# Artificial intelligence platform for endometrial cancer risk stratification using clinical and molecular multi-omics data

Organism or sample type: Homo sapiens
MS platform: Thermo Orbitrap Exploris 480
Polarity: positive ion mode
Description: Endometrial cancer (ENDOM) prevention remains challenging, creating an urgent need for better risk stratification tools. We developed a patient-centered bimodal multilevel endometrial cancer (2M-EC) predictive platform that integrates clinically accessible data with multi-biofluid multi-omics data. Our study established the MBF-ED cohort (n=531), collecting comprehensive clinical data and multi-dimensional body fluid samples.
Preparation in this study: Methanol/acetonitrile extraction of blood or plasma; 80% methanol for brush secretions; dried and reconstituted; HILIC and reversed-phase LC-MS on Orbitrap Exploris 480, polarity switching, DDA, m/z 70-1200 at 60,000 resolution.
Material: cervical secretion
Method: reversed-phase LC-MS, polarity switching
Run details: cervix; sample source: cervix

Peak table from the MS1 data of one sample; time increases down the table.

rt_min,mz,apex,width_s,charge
7.61,660.353,3.1e6,4,1
7.61,466.259,2.3e6,3,-
7.61,471.214,1.9e6,3,-
7.61,191.107,1.6e6,3,-
7.61,493.258,9.4e5,4,-
7.61,133.065,7.0e5,5,-
7.61,132.131,5.0e5,3,-
7.62,792.566,1.5e6,4,-
7.62,209.117,8.5e5,3,-
7.62,274.274,8.2e5,4,-
7.62,135.080,5.4e5,5,-
7.63,496.340,3.7e6,3,-
7.63,107.967,2.3e6,76,-
7.63,524.371,1.5e6,4,-
7.63,98.984,6.8e5,4,-
7.63,192.944,4.9e5,7,-
7.66,748.541,2.7e6,4,1
7.66,235.169,2.6e6,3,-
7.66,249.185,1.8e6,3,-
7.66,372.311,1.7e6,3,-
7.66,396.420,9.3e5,3,-
7.66,292.225,8.5e5,3,-
7.68,398.435,8.6e5,3,-
7.69,455.159,2.5e6,3,-
7.69,352.295,1.8e6,4,-
7.69,809.585,1.1e6,8,-
7.70,277.216,2.9e6,4,-
7.70,254.248,1.4e6,6,-
7.70,83.060,7.0e5,17,-
7.71,288.253,1.7e6,3,-
7.71,665.444,1.1e6,3,-
7.71,356.327,1.1e6,3,-
7.71,405.233,9.8e5,3,-
7.71,156.138,6.5e5,6,-
7.74,621.417,1.9e6,3,-
7.74,302.269,5.2e5,7,-
7.76,482.381,2.2e6,3,-
7.76,277.922,7.2e5,14,-
7.77,577.392,2.2e6,5,1
7.77,131.118,7.6e5,19,-
7.78,103.095,6.9e5,42,-
7.79,315.195,8.2e5,3,-
7.80,169.122,2.7e6,3,-
7.81,533.366,3.7e6,3,1
7.81,437.373,2.1e6,3,-
7.81,710.368,1.7e6,3,1
7.81,511.384,1.4e6,3,-
7.81,103.087,7.2e5,5,-
7.81,170.154,7.2e5,3,-
7.82,459.355,1.7e6,3,-
7.82,398.435,1.5e6,4,-
7.82,398.326,6.9e5,5,-
7.83,586.316,1.8e6,3,-
7.83,805.554,1.1e6,16,-
7.84,467.357,2.9e6,4,-
7.84,397.201,2.0e6,3,-
7.84,396.420,1.4e6,4,-
7.86,332.316,3.4e6,4,-
7.86,302.269,1.1e6,8,-
7.87,419.276,1.7e6,3,-
7.87,502.348,1.2e6,3,-
7.88,183.138,3.7e6,3,-
7.88,156.138,1.9e6,5,-
7.88,278.248,1.9e6,12,-
7.88,167.034,1.2e6,3,-
7.88,480.334,1.1e6,3,-
7.88,181.159,6.4e5,3,-
7.89,205.086,3.5e6,4,-
7.89,95.086,2.4e6,5,-
7.89,334.214,2.2e6,5,-
7.89,109.101,1.9e6,4,-
7.89,198.185,1.7e6,4,-
7.89,405.233,1.5e6,4,-
7.89,336.230,1.1e6,3,-
7.89,100.076,9.0e5,13,-
7.89,119.085,8.8e5,4,-
7.89,163.148,8.6e5,3,-
7.89,142.123,7.5e5,4,-
7.90,81.070,3.2e6,5,-
7.90,233.227,2.8e6,4,-
7.90,339.289,2.0e6,3,-
7.90,91.054,1.6e6,5,-
7.90,121.101,1.6e6,3,-
7.90,458.322,1.5e6,5,-
7.90,898.609,1.5e6,5,-
7.90,83.086,8.2e5,49,-
7.90,250.257,7.5e5,47,-
7.90,210.185,7.2e5,3,-
7.91,358.368,2.3e6,3,-
7.92,854.583,2.9e6,4,1
7.92,431.315,1.9e6,5,-
7.93,400.168,3.4e6,6,2
7.93,762.555,1.9e6,3,-
7.93,398.435,1.4e6,4,-
7.93,140.104,7.1e5,5,-
7.95,468.308,1.9e6,3,-
7.95,799.329,1.5e6,6,-
7.95,815.511,9.5e5,5,-
7.97,347.218,3.8e6,3,-
7.97,369.200,2.8e6,3,-
7.97,424.342,1.8e6,4,-
7.98,352.306,2.7e6,3,-
7.98,718.530,1.6e6,4,-
7.99,243.211,1.7e6,5,-
8.00,233.227,4.1e6,4,-
8.00,674.504,2.9e6,3,1
8.00,245.733,1.2e6,5,-
8.00,771.486,1.1e6,4,-
8.00,732.547,6.2e5,5,-
8.01,490.459,1.8e6,4,-
8.01,688.520,8.9e5,6,-
8.02,291.253,3.6e6,3,-
8.02,727.459,1.9e6,4,-
8.02,644.494,1.1e6,11,-
8.03,647.297,4.0e6,3,1
8.03,630.478,3.4e6,4,1
8.05,683.433,1.8e6,4,1
8.05,600.468,1.6e6,9,1
8.05,889.528,1.0e6,15,-
8.07,516.306,1.5e6,4,-
8.08,568.339,3.0e6,3,1
8.08,269.209,1.6e6,3,-
8.08,270.316,1.3e6,5,-
8.08,590.322,9.2e5,3,-
8.08,103.095,8.2e5,31,-
8.09,639.408,1.9e6,5,1
8.10,190.126,3.7e6,3,-
8.10,556.441,2.6e6,9,1
8.10,547.381,1.0e6,3,-
8.10,617.426,8.4e5,3,-
8.10,332.316,5.8e5,5,-
8.11,140.104,6.8e5,6,-
8.12,186.185,3.1e6,3,-
8.12,595.381,2.3e6,5,1
8.12,831.572,1.3e6,6,-
8.13,282.279,3.3e6,4,-
8.13,322.272,1.3e6,3,-
8.13,573.400,9.9e5,3,-
8.13,475.350,9.7e5,4,-
8.13,118.128,5.9e5,11,-
8.13,132.145,5.8e5,7,-
8.14,512.415,3.0e6,9,1
8.14,503.355,1.4e6,3,-
8.14,791.595,1.2e6,7,-
8.14,723.428,1.1e6,3,-
8.14,159.149,6.8e5,5,-
8.15,526.293,2.7e6,4,-
8.15,529.373,1.4e6,4,-
8.15,679.402,1.3e6,5,-
8.17,566.321,4.0e6,3,1
8.17,258.243,3.3e6,4,-
8.17,551.355,3.0e6,4,-
8.17,635.377,1.9e6,4,-
8.17,371.219,1.3e6,5,-
8.17,790.587,1.3e6,6,-
8.17,473.344,1.0e6,9,-
8.17,83.086,8.5e5,23,-
8.18,468.389,3.1e6,7,1
8.18,820.599,1.7e6,5,-
8.18,591.350,1.6e6,4,-
8.18,361.273,8.9e5,3,-
8.19,678.254,3.8e6,3,1
8.19,356.327,3.8e6,7,-
8.19,281.248,2.8e6,5,-
8.19,746.562,2.4e6,7,1
8.19,299.259,2.4e6,4,-
8.19,253.253,2.3e6,5,-
8.19,683.209,1.9e6,4,-
8.19,459.329,1.8e6,4,-
8.19,661.228,1.6e6,3,-
8.19,437.347,1.5e6,3,-
8.19,707.491,6.6e5,5,-
8.20,507.329,4.1e6,3,-
8.20,346.331,2.1e6,5,-
8.20,547.324,1.6e6,4,-
8.20,459.271,1.6e6,4,-
8.20,415.245,1.3e6,3,-
8.20,525.279,1.2e6,5,-
8.20,605.322,1.2e6,3,-
8.20,236.241,7.0e5,9,-
8.21,702.535,3.0e6,8,1
8.21,776.572,2.7e6,3,1
8.21,548.333,2.0e6,3,-
8.21,485.347,1.7e6,3,-
8.21,627.299,1.6e6,4,-
8.21,337.274,1.0e6,3,-
8.22,156.138,3.1e6,7,-
8.22,483.247,1.8e6,3,-
8.22,309.203,1.4e6,3,-
8.22,429.318,1.3e6,11,-
8.22,172.133,1.3e6,5,-
8.22,407.336,1.1e6,7,-
8.22,130.159,8.7e5,33,-
8.22,357.330,8.5e5,4,-
8.23,410.347,2.6e6,3,-
8.23,415.303,2.0e6,3,-
8.23,109.101,1.5e6,5,-
8.23,95.086,1.2e6,6,-
8.23,336.230,1.1e6,5,-
8.24,463.302,3.2e6,4,-
8.24,524.275,2.5e6,3,-
8.24,482.324,2.1e6,3,-
8.24,424.363,1.7e6,9,-
8.24,441.321,1.7e6,3,-
8.24,393.320,1.6e6,3,-
8.24,733.551,1.4e6,3,-
8.24,323.291,1.0e6,3,-
8.25,389.268,2.1e6,3,-
8.25,552.269,1.9e6,3,-
8.27,574.251,9.5e5,3,-
8.27,663.465,9.2e5,7,-
8.28,688.520,4.1e6,4,1
8.28,349.295,1.7e6,3,-
8.28,363.310,1.4e6,8,-
8.29,489.366,2.3e6,6,-
8.29,525.437,2.2e6,5,-
8.29,419.276,2.1e6,4,-
8.29,414.321,1.3e6,4,-
8.29,103.125,9.2e5,55,-
8.29,397.294,9.2e5,3,-
8.29,385.292,8.0e5,5,-
8.30,500.274,3.4e6,3,-
8.30,522.256,1.2e6,3,-
8.30,324.290,1.1e6,6,-
8.31,365.268,3.6e6,3,-
8.31,528.269,1.7e6,3,-
8.31,619.439,1.2e6,7,-
8.32,398.232,2.2e6,3,-
8.32,149.023,1.3e6,5,-
8.32,341.266,8.9e5,6,-
8.33,575.413,2.1e6,7,-
8.33,131.118,8.3e5,39,-
8.34,605.423,1.1e6,3,-
8.34,553.431,8.8e5,5,-
8.34,132.144,6.6e5,11,-
8.35,426.357,3.9e6,4,-
8.37,568.337,1.3e6,3,-
8.37,532.390,7.9e5,5,-
8.38,351.323,9.6e5,4,-
8.39,830.566,2.0e6,23,-
8.39,561.397,1.4e6,7,-
8.39,509.405,1.4e6,9,-
8.39,272.259,1.2e6,7,-
8.39,283.175,8.4e5,4,-
8.39,701.559,6.7e5,7,-
8.40,531.386,2.6e6,9,-
8.40,805.554,2.5e6,16,-
8.41,465.378,2.3e6,7,-
8.42,278.248,2.5e6,3,-
8.42,819.609,1.9e6,19,-
8.42,517.371,1.6e6,9,-
8.42,831.571,1.2e6,14,-
8.42,101.107,9.7e5,50,-
8.43,487.360,4.0e6,8,1
8.43,513.419,2.2e6,3,-
8.43,429.318,2.0e6,3,-
8.43,83.060,8.3e5,13,-
8.43,118.128,7.5e5,12,-
8.44,421.352,3.5e6,9,1
8.44,524.371,1.6e6,21,-
8.44,130.159,8.4e5,6,-
8.45,804.550,3.7e6,31,-
8.45,702.534,2.1e6,9,-
8.45,504.308,1.9e6,3,-
8.45,790.586,9.9e5,5,-
8.46,807.570,3.4e6,19,-
8.48,296.295,1.9e6,3,-
8.48,473.344,1.9e6,5,-
8.48,399.358,1.7e6,3,-
8.48,294.243,1.4e6,4,-
8.48,891.545,1.4e6,9,-
8.48,277.216,7.4e5,3,-
8.48,86.953,6.9e5,14,-
8.49,544.337,1.5e6,3,-
8.50,746.564,3.3e6,3,-
8.51,424.363,3.1e6,3,-
8.51,478.329,2.6e6,3,-
8.51,459.247,2.4e6,4,-
8.51,598.489,1.2e6,5,-
8.51,250.257,9.8e5,22,-
8.51,306.307,8.4e5,13,-
8.52,399.308,3.4e6,7,-
8.52,394.352,2.1e6,10,-
8.52,407.336,1.9e6,3,-
8.52,589.327,1.5e6,4,-
8.52,584.473,8.4e5,5,-
8.53,733.556,3.3e6,21,-
8.53,619.439,1.6e6,3,-
8.53,531.274,1.5e6,4,-
8.53,333.300,1.3e6,8,-
8.54,102.132,1.0e6,60,-
8.55,818.605,2.5e6,24,-
8.55,685.803,1.2e6,3,3
8.56,550.350,2.6e6,3,-
8.56,575.413,2.5e6,5,-
8.56,363.310,2.4e6,3,-
8.56,793.592,2.0e6,15,-
8.56,656.452,1.6e6,3,-
8.56,355.282,1.5e6,7,-
8.56,671.128,1.4e6,3,3
8.56,87.288,1.1e6,15,-
8.56,131.118,8.8e5,4,-
8.57,811.601,9.6e5,9,-
8.59,641.777,1.9e6,3,3
8.59,842.636,1.3e6,10,-
8.59,504.345,9.8e5,3,-
8.61,311.164,2.5e6,3,-
8.61,531.386,2.2e6,3,-
8.61,909.623,1.1e6,5,-
8.61,200.164,9.2e5,12,-
8.62,254.248,2.8e6,3,-
8.62,627.102,2.6e6,4,3
8.63,612.427,2.7e6,3,3
8.64,83.060,9.4e5,9,-
8.65,487.360,2.9e6,3,-
8.65,597.751,2.7e6,5,3
8.65,242.248,2.5e6,3,-
8.65,887.612,1.6e6,3,2
8.65,283.175,1.2e6,3,-
8.66,508.303,3.9e6,3,-
8.66,367.284,3.4e6,3,-
8.66,865.597,2.4e6,4,2
8.66,583.076,2.2e6,3,3
8.66,319.284,1.8e6,5,-
8.66,341.266,1.5e6,5,-
8.66,228.268,9.9e5,5,-
8.67,336.326,4.1e6,4,-
8.67,844.084,3.2e6,3,-
8.67,339.289,2.8e6,5,-
8.67,502.290,2.6e6,3,-
8.67,848.628,2.3e6,4,-
8.67,844.585,1.6e6,3,-
8.69,84.081,3.1e6,150,-
8.69,335.294,1.5e6,5,-
8.69,410.374,1.2e6,3,-
8.69,306.307,8.2e5,6,-
8.70,821.570,3.5e6,4,2
8.70,553.725,3.0e6,3,3
8.70,443.334,3.0e6,5,-
8.70,568.400,2.5e6,3,3
8.70,875.685,1.4e6,3,-
8.71,804.603,3.7e6,4,1
8.72,799.558,3.6e6,4,2
8.72,539.049,2.6e6,3,-
8.73,524.708,1.3e6,3,-
8.74,777.543,4.2e6,3,2
8.74,175.148,2.4e6,3,-
8.75,559.519,4.0e6,3,-
8.75,95.086,3.8e6,3,-
8.75,198.185,3.7e6,3,-
8.75,184.170,3.4e6,3,-
8.75,156.138,2.3e6,4,-
8.75,109.101,2.3e6,3,-
8.75,224.201,2.1e6,3,-
8.75,394.352,2.0e6,3,-
8.75,91.054,2.0e6,3,-
8.75,399.308,1.9e6,3,-
8.75,210.185,1.7e6,3,-
8.75,114.091,1.7e6,3,-
8.75,142.123,1.7e6,3,-
8.75,631.417,1.6e6,3,-
8.75,212.201,1.5e6,3,-
8.75,796.526,1.3e6,15,-
8.75,163.148,1.3e6,3,-
8.75,100.076,1.2e6,5,-
8.75,83.086,9.7e5,9,-
8.76,170.154,2.8e6,3,-
8.76,510.354,2.3e6,3,-
8.76,524.372,2.0e6,10,-
8.78,480.366,1.3e6,3,-
8.78,570.282,1.2e6,3,-
8.80,817.625,2.6e6,26,-
8.80,375.227,2.2e6,3,-
8.80,242.248,1.6e6,3,-
8.81,759.481,1.6e6,5,-
8.81,875.684,1.5e6,16,-
8.82,460.279,1.6e6,3,-
8.82,84.509,1.2e6,36,-
8.83,587.392,1.9e6,3,-
8.83,670.546,1.8e6,7,-
8.85,143.154,9.1e5,10,-
8.85,804.555,9.0e5,7,-
8.86,906.671,1.8e6,3,-
8.87,556.441,1.4e6,4,-
8.87,268.264,1.1e6,3,-
8.87,159.149,9.0e5,7,-
8.87,544.857,7.6e5,3,-
8.88,603.292,1.3e6,3,-
8.88,876.688,1.3e6,5,-
8.88,739.174,1.1e6,3,3
8.89,543.365,2.8e6,4,-
8.89,93.037,2.6e6,172,-
8.89,862.647,2.1e6,3,-
8.89,512.415,1.5e6,4,-
8.89,546.282,1.0e6,3,-
8.91,724.497,1.9e6,3,-
8.91,468.389,1.4e6,3,-
8.91,501.376,1.0e6,5,-
8.92,242.248,2.4e6,3,-
8.92,709.822,2.2e6,3,3
